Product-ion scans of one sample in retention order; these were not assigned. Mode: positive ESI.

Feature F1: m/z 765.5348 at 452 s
149.0584 | 1; 307.2594 | 1; 421.2085 | 1; 449.3002 | 1; 451.2632 | 1; 729.3824 | 1; 762.4901 | 1; 763.4483 | 1; 763.5098 | 2; 765.5347 | 100

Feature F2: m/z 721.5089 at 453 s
718.4352 | 1; 718.5018 | 1; 719.4570 | 1; 721.5093 | 100

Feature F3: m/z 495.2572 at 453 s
327.0670 | 9; 383.1320 | 41; 439.1936 | 69; 440.1932 | 7; 477.3327 | 17; 493.2498 | 8; 493.3285 | 93; 495.2549 | 100

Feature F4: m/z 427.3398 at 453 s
105.0682 | 2; 175.1518 | 2; 243.1735 | 2; 257.1907 | 2; 273.2185 | 2; 381.3158 | 15; 382.3216 | 5; 425.2492 | 2; 425.3374 | 3; 427.3377 | 100

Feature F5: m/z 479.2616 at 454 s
95.0855 | 6; 185.1326 | 5; 215.1436 | 5; 367.1336 | 5; 373.3102 | 4; 423.1989 | 33; 424.2000 | 8; 461.3268 | 16; 477.3188 | 15; 479.2595 | 100

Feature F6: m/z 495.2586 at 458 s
101.0571 | 5; 365.2015 | 6; 383.1322 | 16; 439.1937 | 37; 440.1948 | 7; 441.2137 | 15; 492.3329 | 6; 493.2530 | 5; 493.3294 | 88; 495.2567 | 100

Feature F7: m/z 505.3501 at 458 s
101.0591 | 4; 467.3517 | 2; 501.3715 | 3; 502.3791 | 43; 503.2839 | 2; 503.3412 | 8; 503.3838 | 12; 505.3502 | 100

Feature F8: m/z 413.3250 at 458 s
105.0682 | 10; 109.1000 | 9; 119.0818 | 8; 133.1000 | 11; 157.1020 | 17; 161.1325 | 8; 201.1608 | 7; 379.3344 | 11; 411.3667 | 9; 413.3232 | 100

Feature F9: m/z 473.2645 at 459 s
179.0669 | 34; 251.0469 | 17; 259.0335 | 25; 307.1099 | 23; 315.0940 | 23; 333.1077 | 19; 363.1718 | 23; 417.2024 | 32; 471.3319 | 51; 473.2638 | 100

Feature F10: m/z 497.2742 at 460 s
329.0887 | 6; 365.1919 | 34; 366.1963 | 7; 385.1479 | 24; 393.1880 | 8; 441.2099 | 54; 442.2142 | 8; 495.2550 | 4; 495.3540 | 11; 497.2729 | 100

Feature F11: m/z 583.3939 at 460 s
580.3558 | 1; 581.2958 | 2; 581.3882 | 1; 583.3928 | 100

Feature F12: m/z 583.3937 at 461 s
581.2894 | 1; 581.3444 | 1; 583.3928 | 100

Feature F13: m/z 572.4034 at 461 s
117.0899 | 100; 175.1314 | 56; 313.1968 | 46; 337.1019 | 36; 369.3513 | 52; 389.2543 | 37; 447.2937 | 34; 505.3355 | 39; 563.3800 | 32; 569.4001 | 38

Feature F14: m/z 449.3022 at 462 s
109.1023 | 3; 121.0998 | 4; 123.1171 | 3; 131.0851 | 2; 387.2864 | 2; 387.3340 | 3; 429.3331 | 3; 447.2721 | 3; 447.3111 | 10; 449.3030 | 100

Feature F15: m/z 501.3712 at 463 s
227.1349 | 3; 385.1486 | 3; 498.2778 | 8; 499.2969 | 3; 499.3753 | 12; 501.3674 | 100

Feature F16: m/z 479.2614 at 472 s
367.1374 | 14; 368.1394 | 4; 421.3037 | 5; 423.1977 | 54; 424.2029 | 9; 476.3386 | 6; 477.3530 | 7; 479.2614 | 100

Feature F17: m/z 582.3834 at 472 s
180.9873 | 7; 216.9891 | 4; 219.0045 | 2; 235.0011 | 5; 237.0538 | 2; 244.9821 | 2; 262.9945 | 16; 263.9969 | 2; 579.3865 | 2; 582.3851 | 100

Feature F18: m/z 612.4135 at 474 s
267.1573 | 1; 283.2550 | 1; 305.1582 | 1; 317.1728 | 2; 609.3391 | 6; 609.4076 | 2; 609.8422 | 2; 609.9074 | 1; 610.3412 | 4; 612.4136 | 100

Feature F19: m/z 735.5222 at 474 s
337.1025 | 1; 338.1165 | 1; 365.1403 | 1; 395.2288 | 1; 732.4556 | 1; 732.5277 | 1; 732.9611 | 1; 733.4811 | 2; 735.5240 | 100

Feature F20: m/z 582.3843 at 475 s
180.9893 | 5; 234.9980 | 2; 261.1248 | 2; 262.9971 | 5; 523.3358 | 3; 532.3383 | 5; 532.8478 | 3; 579.3802 | 5; 580.3387 | 3; 582.3846 | 100

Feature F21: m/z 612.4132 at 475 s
269.1336 | 1; 283.2627 | 2; 284.2634 | 1; 315.0973 | 2; 317.1771 | 1; 609.3406 | 3; 609.4061 | 1; 609.8467 | 1; 610.3411 | 2; 612.4128 | 100

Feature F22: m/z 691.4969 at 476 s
689.4152 | 1; 689.4745 | 1; 691.4974 | 100

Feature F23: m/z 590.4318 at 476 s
117.0911 | 19; 171.0293 | 9; 175.1284 | 12; 295.1523 | 8; 379.2087 | 18; 397.2199 | 18; 411.3648 | 9; 533.2492 | 11; 587.4136 | 100; 588.4133 | 51

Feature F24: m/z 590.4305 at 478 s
87.0436 | 7; 108.0847 | 5; 115.0736 | 5; 117.0895 | 15; 157.1215 | 5; 233.1745 | 4; 587.4151 | 100; 588.4181 | 50

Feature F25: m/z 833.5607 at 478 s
365.1398 | 1; 481.3605 | 1; 505.2915 | 1; 521.3339 | 1; 830.5574 | 1; 831.4705 | 3; 831.5540 | 3; 831.9651 | 2; 832.0228 | 1; 833.5618 | 100

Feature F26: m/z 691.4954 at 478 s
337.1032 | 15; 389.2188 | 9; 391.2061 | 7; 505.2859 | 8; 688.4291 | 11; 688.4928 | 9; 689.3661 | 17; 689.4136 | 20; 689.4652 | 26; 691.4953 | 100

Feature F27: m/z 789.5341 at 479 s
337.1038 | 2; 365.1347 | 1; 477.3312 | 1; 551.3192 | 1; 786.5287 | 1; 787.4306 | 2; 787.4905 | 1; 787.9342 | 1; 789.5349 | 100

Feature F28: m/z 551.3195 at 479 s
421.1832 | 1; 449.2510 | 10; 450.2509 | 3; 451.2686 | 5; 477.2462 | 11; 478.2490 | 3; 493.2401 | 2; 495.2546 | 4; 549.3052 | 7; 551.3188 | 100

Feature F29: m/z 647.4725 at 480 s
337.1040 | 100; 338.1074 | 9; 505.2868 | 5; 612.4097 | 8; 612.9133 | 7; 644.4171 | 5; 644.9079 | 4; 645.4537 | 17; 647.4700 | 71

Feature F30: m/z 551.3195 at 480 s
421.1829 | 2; 449.2503 | 12; 450.2550 | 3; 451.2656 | 6; 477.2450 | 13; 478.2508 | 3; 495.2579 | 5; 519.3076 | 2; 549.3013 | 5; 551.3199 | 100

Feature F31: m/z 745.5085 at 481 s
743.4118 | 1; 743.5076 | 1; 745.5089 | 100

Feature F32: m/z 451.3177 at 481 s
95.0845 | 6; 119.0838 | 8; 123.1153 | 8; 145.1000 | 7; 173.1332 | 6; 223.0549 | 7; 283.2599 | 6; 407.3324 | 10; 435.3245 | 6; 451.3160 | 100

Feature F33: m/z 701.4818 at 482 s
701.3521 | 1; 701.4818 | 100

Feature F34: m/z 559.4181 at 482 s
87.0421 | 2; 235.1271 | 1; 365.1357 | 1; 519.2982 | 2; 520.3088 | 1; 557.3027 | 2; 557.3639 | 3; 557.3950 | 4; 559.4185 | 100

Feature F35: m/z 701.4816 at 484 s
401.2405 | 7; 439.3783 | 4; 525.3716 | 4; 697.8821 | 6; 698.3961 | 6; 698.4498 | 8; 699.3811 | 10; 699.4559 | 10; 699.8889 | 6; 701.4832 | 100

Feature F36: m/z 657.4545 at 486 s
337.1037 | 4; 611.9111 | 4; 653.8676 | 3; 654.4319 | 5; 655.0633 | 3; 655.3525 | 4; 655.4064 | 4; 655.4511 | 7; 655.9260 | 3; 657.4544 | 100

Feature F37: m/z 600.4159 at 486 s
97.0613 | 14; 115.0739 | 100; 117.0892 | 15; 185.1160 | 11; 231.1576 | 13; 311.1859 | 18; 387.2373 | 22; 445.2766 | 20; 561.3599 | 14; 597.3879 | 18

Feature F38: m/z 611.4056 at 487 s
317.1727 | 2; 327.2273 | 1; 328.2259 | 1; 561.3646 | 1; 608.3513 | 1; 609.3397 | 18; 609.4086 | 3; 609.8583 | 1; 609.9007 | 1; 611.4048 | 100

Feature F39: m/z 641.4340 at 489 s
305.1545 | 1; 325.1955 | 1; 337.1028 | 1; 638.4108 | 1; 639.3831 | 1; 639.4501 | 2; 641.4349 | 100

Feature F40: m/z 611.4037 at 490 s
317.1746 | 5; 479.2563 | 3; 561.3564 | 7; 608.3242 | 3; 608.3707 | 2; 609.3397 | 32; 609.3969 | 13; 609.8450 | 5; 611.4047 | 100

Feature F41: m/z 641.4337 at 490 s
325.1977 | 1; 337.1055 | 1; 449.2505 | 1; 639.3970 | 1; 641.4343 | 100

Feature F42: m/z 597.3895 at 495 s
261.1300 | 7; 337.1010 | 3; 481.2759 | 3; 545.3794 | 3; 574.3828 | 12; 574.8883 | 9; 594.3336 | 3; 595.3632 | 4; 595.4095 | 6; 597.3898 | 100

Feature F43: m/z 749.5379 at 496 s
337.1041 | 4; 338.1086 | 2; 746.5514 | 5; 747.4098 | 4; 747.5207 | 6; 749.5391 | 100

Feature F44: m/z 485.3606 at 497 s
184.8873 | 4; 445.3011 | 5; 483.3185 | 4; 483.3738 | 9; 485.3610 | 100

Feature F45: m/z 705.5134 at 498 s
176.0920 | 6; 365.1361 | 34; 366.1367 | 7; 524.4344 | 6; 540.4622 | 6; 542.4420 | 37; 543.4470 | 11; 702.5195 | 6; 703.5073 | 12; 705.5119 | 100

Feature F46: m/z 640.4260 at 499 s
89.0589 | 1; 317.1706 | 1; 325.1962 | 2; 337.1035 | 1; 637.4501 | 1; 637.9123 | 1; 638.0601 | 1; 638.4196 | 1; 638.9093 | 1; 640.4257 | 100

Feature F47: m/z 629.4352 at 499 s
97.0638 | 12; 115.0737 | 100; 173.1147 | 13; 311.1815 | 14; 387.2349 | 28; 445.2739 | 18; 503.3185 | 13; 561.3546 | 11; 626.4248 | 11; 627.4418 | 28

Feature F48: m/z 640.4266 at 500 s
317.1698 | 1; 325.1941 | 2; 337.1014 | 2; 637.4664 | 1; 638.3680 | 1; 638.4415 | 1; 638.6185 | 1; 638.9136 | 1; 640.4266 | 100

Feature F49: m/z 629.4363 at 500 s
97.0633 | 17; 115.0741 | 100; 173.1176 | 12; 329.1929 | 21; 387.2337 | 39; 445.2809 | 18; 503.3210 | 20; 626.4109 | 12; 626.9117 | 16; 627.4302 | 18

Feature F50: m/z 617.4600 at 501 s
317.1716 | 14; 393.9728 | 14; 413.9746 | 14; 415.9714 | 13; 455.9865 | 21; 475.9940 | 18; 477.9874 | 34; 540.0065 | 100; 558.0148 | 32; 617.4602 | 96

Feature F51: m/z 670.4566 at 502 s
355.0648 | 1; 640.9272 | 1; 667.4313 | 1; 667.4655 | 1; 667.5090 | 1; 667.8754 | 1; 668.4283 | 1; 668.4784 | 1; 668.5208 | 1; 670.4565 | 100

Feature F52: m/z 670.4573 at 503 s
667.3873 | 1; 667.4458 | 1; 667.5207 | 1; 668.4272 | 1; 670.4575 | 100

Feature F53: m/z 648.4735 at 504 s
87.0450 | 4; 99.0792 | 8; 108.0858 | 9; 117.0899 | 13; 175.1322 | 10; 337.1050 | 100; 338.1095 | 13; 645.3697 | 5; 645.4334 | 5; 645.4782 | 6

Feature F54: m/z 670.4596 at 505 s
667.4016 | 1; 670.4590 | 100

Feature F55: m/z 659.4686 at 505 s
117.0899 | 100; 175.1329 | 93; 233.1730 | 39; 313.1993 | 42; 389.2529 | 95; 447.2932 | 91; 505.3372 | 65; 563.3806 | 73; 621.4230 | 51; 657.4911 | 38

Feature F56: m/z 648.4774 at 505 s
87.0428 | 11; 108.0849 | 13; 117.0896 | 13; 157.1217 | 7; 175.1330 | 13; 233.1756 | 5; 337.1058 | 100; 338.1071 | 11; 645.3759 | 5; 645.4607 | 5

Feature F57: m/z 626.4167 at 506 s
541.0135 | 9; 622.0331 | 5; 623.0357 | 100; 624.0376 | 26; 626.4140 | 72

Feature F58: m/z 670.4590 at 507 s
407.2058 | 2; 670.4594 | 100

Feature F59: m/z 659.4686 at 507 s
117.0905 | 100; 175.1331 | 48; 233.1750 | 32; 313.1992 | 35; 331.2101 | 43; 389.2510 | 82; 447.2938 | 80; 505.3363 | 60; 563.3778 | 54; 621.4210 | 56

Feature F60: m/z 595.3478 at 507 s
337.1078 | 2; 465.2179 | 4; 537.2706 | 3; 539.2860 | 13; 540.2841 | 3; 592.4272 | 2; 593.3299 | 11; 593.4310 | 3; 593.7062 | 2; 595.3495 | 100

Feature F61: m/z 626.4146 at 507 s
541.0153 | 11; 559.0199 | 4; 623.0368 | 100; 624.0362 | 25; 626.4135 | 67

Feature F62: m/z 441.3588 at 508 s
81.0711 | 6; 259.2050 | 5; 384.3378 | 5; 423.3275 | 6; 425.3454 | 17; 427.3622 | 6; 439.3199 | 8; 439.3508 | 10; 441.3547 | 100

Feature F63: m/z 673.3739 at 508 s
670.4589 | 100; 670.9603 | 77; 671.4614 | 33; 673.3711 | 5

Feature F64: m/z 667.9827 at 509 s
115.0755 | 25; 117.0927 | 25; 311.2947 | 26; 337.1088 | 26; 365.1373 | 43; 407.2046 | 80; 617.3191 | 37; 665.4446 | 78; 665.4940 | 100; 666.4233 | 39

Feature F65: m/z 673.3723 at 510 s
407.2054 | 6; 669.9520 | 10; 670.4577 | 100; 670.9595 | 78; 671.4614 | 33; 673.3719 | 9

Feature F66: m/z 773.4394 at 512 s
337.1045 | 26; 459.3242 | 100; 460.3275 | 33; 461.3340 | 5

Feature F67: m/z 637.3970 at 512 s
325.1990 | 12; 337.1031 | 15; 507.3564 | 6; 633.9165 | 76; 634.4225 | 47; 634.9243 | 23; 635.4454 | 24; 637.3945 | 100

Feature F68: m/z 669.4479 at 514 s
115.0719 | 1; 666.5025 | 1; 666.7422 | 2; 666.9367 | 1; 667.0802 | 3; 667.4211 | 3; 667.5042 | 1; 667.9462 | 1; 669.4479 | 100

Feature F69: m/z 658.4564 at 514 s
115.0743 | 100; 117.0892 | 22; 311.1821 | 30; 387.2375 | 37; 388.2395 | 17; 445.2746 | 22; 503.3198 | 19; 655.4360 | 56; 655.9374 | 39; 656.4355 | 30

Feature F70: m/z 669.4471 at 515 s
387.2513 | 3; 666.4338 | 1; 666.4976 | 1; 666.7386 | 1; 667.0853 | 2; 667.3954 | 1; 667.4515 | 2; 667.5100 | 2; 667.7538 | 2; 669.4476 | 100

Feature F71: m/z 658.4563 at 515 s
115.0736 | 33; 305.1606 | 9; 329.1894 | 8; 387.2409 | 16; 445.2796 | 10; 503.3171 | 13; 655.4343 | 100; 655.9330 | 56; 656.4353 | 29; 656.9377 | 11

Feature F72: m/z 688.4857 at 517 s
117.0895 | 100; 175.1314 | 30; 313.1980 | 30; 331.2066 | 28; 389.2509 | 44; 447.2882 | 47; 505.3305 | 37; 563.3738 | 33; 621.4232 | 31; 679.4576 | 32

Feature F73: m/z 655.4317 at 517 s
337.1016 | 12; 338.1075 | 12; 339.1070 | 2; 632.4297 | 6; 632.9276 | 4; 652.4152 | 4; 652.7397 | 2; 653.4297 | 5; 653.9279 | 2; 655.4324 | 100

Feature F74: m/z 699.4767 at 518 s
698.4678 | 1; 698.9753 | 1; 699.4764 | 100

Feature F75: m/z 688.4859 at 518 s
117.0895 | 88; 175.1317 | 78; 186.1224 | 30; 313.1952 | 35; 389.2502 | 100; 447.2917 | 86; 505.3360 | 61; 563.3754 | 51; 621.4183 | 43; 679.4600 | 41

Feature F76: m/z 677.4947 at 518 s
87.0421 | 14; 99.0797 | 13; 108.0844 | 30; 117.0897 | 37; 157.1212 | 13; 175.1312 | 18; 233.1734 | 13; 337.1019 | 53; 365.1369 | 100; 366.1394 | 18

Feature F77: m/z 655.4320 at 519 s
337.1019 | 7; 338.1073 | 11; 339.1092 | 2; 603.4073 | 2; 632.4283 | 8; 632.9297 | 3; 633.9476 | 1; 652.4395 | 2; 653.4362 | 3; 655.4324 | 100

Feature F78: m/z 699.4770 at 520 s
698.4684 | 2; 698.9752 | 1; 699.4770 | 100

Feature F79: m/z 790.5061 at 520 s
133.0844 | 1; 337.1046 | 2; 699.9857 | 1; 746.4894 | 1; 787.4726 | 2; 787.5214 | 2; 788.0193 | 1; 788.5137 | 1; 788.8110 | 1; 790.5052 | 100

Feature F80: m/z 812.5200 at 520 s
155.1022 | 1; 337.1075 | 1; 700.4853 | 1; 724.9720 | 1; 725.4758 | 2; 746.9839 | 1; 809.5302 | 3; 809.5765 | 2; 810.5309 | 2; 812.5208 | 100

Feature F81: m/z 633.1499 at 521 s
73.0460 | 1; 299.0639 | 1; 333.2010 | 1; 356.0674 | 1; 357.0695 | 2; 630.4267 | 1; 630.4718 | 2; 630.9088 | 1; 631.4266 | 2; 633.1499 | 100

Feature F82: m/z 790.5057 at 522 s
365.1374 | 3; 419.2281 | 1; 449.3269 | 1; 477.2744 | 1; 702.9592 | 1; 787.5131 | 1; 787.5670 | 1; 788.0063 | 1; 788.4966 | 1; 790.5054 | 100

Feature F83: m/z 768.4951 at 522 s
125.1313 | 1; 133.0859 | 1; 177.1074 | 1; 331.1750 | 1; 337.1049 | 3; 449.3269 | 1; 633.1515 | 1; 765.4905 | 1; 766.4681 | 1; 768.4935 | 100

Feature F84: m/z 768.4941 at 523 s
337.1044 | 3; 453.3311 | 1; 455.3571 | 1; 681.4427 | 1; 699.9837 | 1; 700.4838 | 1; 765.4849 | 1; 765.5607 | 1; 766.5436 | 1; 768.4935 | 100

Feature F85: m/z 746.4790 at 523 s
135.1185 | 1; 144.0763 | 1; 337.1027 | 1; 698.4730 | 3; 698.9722 | 2; 699.4821 | 1; 725.8243 | 1; 743.5087 | 2; 744.5061 | 1; 746.4800 | 100

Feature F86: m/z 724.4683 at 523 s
117.0901 | 2; 423.3634 | 1; 593.3335 | 2; 621.3290 | 1; 699.4856 | 2; 720.9794 | 2; 721.4471 | 2; 721.4927 | 3; 722.4526 | 1; 724.4665 | 100

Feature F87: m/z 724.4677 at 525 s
133.0844 | 2; 284.8106 | 1; 337.0974 | 1; 599.4326 | 1; 621.3276 | 2; 622.3335 | 1; 720.9835 | 1; 721.5025 | 2; 722.4794 | 2; 724.4657 | 100

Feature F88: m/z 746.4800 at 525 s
133.0846 | 1; 337.1112 | 1; 393.2094 | 1; 698.4703 | 2; 698.9750 | 1; 725.4972 | 1; 743.4843 | 2; 744.4422 | 1; 744.5501 | 1; 746.4800 | 100

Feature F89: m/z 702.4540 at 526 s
698.9702 | 59; 699.4752 | 100; 699.9769 | 66; 700.4785 | 29; 702.4545 | 46

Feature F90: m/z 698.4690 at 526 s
133.0829 | 1; 695.4852 | 1; 696.4436 | 1; 698.4697 | 100

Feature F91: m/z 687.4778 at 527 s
115.0747 | 95; 117.0895 | 15; 329.1936 | 15; 387.2352 | 43; 445.2732 | 25; 503.3238 | 17; 561.3594 | 16; 684.4528 | 100; 684.9523 | 85; 685.4566 | 46

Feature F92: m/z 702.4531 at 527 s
698.4661 | 6; 698.9702 | 72; 699.4738 | 97; 699.9767 | 50; 700.4785 | 22; 702.4534 | 100

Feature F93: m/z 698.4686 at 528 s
99.0792 | 1; 311.0787 | 1; 401.2272 | 1; 497.3285 | 1; 695.4681 | 1; 696.5203 | 1; 696.9608 | 1; 698.4686 | 100

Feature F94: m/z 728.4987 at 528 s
724.4708 | 1; 724.9680 | 29; 725.4805 | 33; 725.8304 | 26; 725.9703 | 7; 726.1651 | 23; 726.4967 | 8; 726.8325 | 4; 728.4981 | 100

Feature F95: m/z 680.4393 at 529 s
243.0990 | 2; 337.1036 | 15; 338.1060 | 4; 365.1339 | 36; 366.1383 | 7; 661.4509 | 2; 677.4449 | 9; 677.9473 | 4; 678.4520 | 3; 680.4391 | 100

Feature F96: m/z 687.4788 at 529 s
115.0739 | 9; 387.2346 | 4; 661.4465 | 5; 661.9509 | 5; 684.4537 | 100; 684.9538 | 79; 685.4553 | 41; 685.9577 | 9

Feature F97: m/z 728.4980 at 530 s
702.4542 | 1; 724.9666 | 7; 725.4896 | 12; 725.8310 | 11; 725.9694 | 3; 726.1658 | 8; 726.4977 | 5; 726.8346 | 2; 728.4977 | 100

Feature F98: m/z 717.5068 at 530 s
117.0901 | 94; 175.1309 | 89; 186.1226 | 44; 331.2090 | 40; 389.2501 | 100; 447.2919 | 86; 505.3355 | 89; 563.3766 | 56; 621.4226 | 42; 679.4613 | 61

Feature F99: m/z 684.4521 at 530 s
295.0090 | 2; 661.4537 | 4; 661.9555 | 3; 680.9410 | 33; 681.4423 | 29; 681.9460 | 8; 682.4556 | 3; 684.4532 | 100

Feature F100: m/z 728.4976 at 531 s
724.9650 | 2; 725.4949 | 5; 725.8331 | 6; 726.1639 | 5; 726.4996 | 2; 726.8318 | 1; 728.4977 | 100

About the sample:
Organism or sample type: Homo sapiens
Acquired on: maXis
Study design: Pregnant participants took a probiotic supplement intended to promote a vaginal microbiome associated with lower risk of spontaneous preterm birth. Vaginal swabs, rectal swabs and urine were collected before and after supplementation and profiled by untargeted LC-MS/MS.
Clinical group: pregnant
Material: rectal swab
Method: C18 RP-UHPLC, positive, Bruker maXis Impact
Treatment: after probiotic supplement
Dataset: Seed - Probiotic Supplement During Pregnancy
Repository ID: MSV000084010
